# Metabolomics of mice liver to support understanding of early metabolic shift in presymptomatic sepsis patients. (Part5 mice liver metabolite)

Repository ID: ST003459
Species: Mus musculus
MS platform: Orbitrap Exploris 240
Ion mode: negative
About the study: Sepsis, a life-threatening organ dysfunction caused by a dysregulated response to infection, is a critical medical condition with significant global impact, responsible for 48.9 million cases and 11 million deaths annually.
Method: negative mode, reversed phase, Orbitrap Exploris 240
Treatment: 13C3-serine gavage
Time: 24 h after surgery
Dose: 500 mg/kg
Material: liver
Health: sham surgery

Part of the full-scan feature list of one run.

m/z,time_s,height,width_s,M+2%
89.941,637,4.8e4,45,-
171.947,637,4.6e4,20,-
124.891,637,4.6e4,6,-
176.949,637,4.5e4,101,-
259.872,637,4.5e4,6,-
421.841,637,4.4e4,7,-
114.949,637,4.2e4,18,-
158.939,637,4.1e4,33,-
251.915,637,4.1e4,3,-
486.786,638,5.3e4,207,-
175.961,639,5.9e4,3,-
156.895,639,4.1e4,34,-
426.103,639,5.5e4,5,-
256.921,639,4.0e4,8,-
428.100,639,3.7e4,3,-
166.994,639,3.6e4,27,-
102.934,640,8.1e4,12,-
308.863,640,4.0e4,15,-
205.014,641,7.1e4,175,-
309.857,641,4.2e4,129,-
184.890,641,3.8e4,12,-
186.934,641,3.6e4,55,-
270.971,642,4.2e4,63,-
624.755,642,3.9e4,24,-
513.311,642,1.2e5,5,-
497.813,642,3.8e4,4,-
754.740,644,5.3e4,120,-
219.951,646,1.1e5,6,-
102.933,646,6.6e4,5,-
305.860,646,5.0e4,129,-
524.775,646,4.9e4,33,-
271.874,646,4.9e4,35,-
321.211,648,7.5e4,7,-
474.781,648,5.2e4,100,-
102.933,648,7.3e4,8,-
573.789,648,6.2e4,66,-
519.778,649,3.9e4,25,-
557.336,650,6.1e4,4,-
463.890,650,3.7e4,49,-
544.818,650,4.8e4,10,-
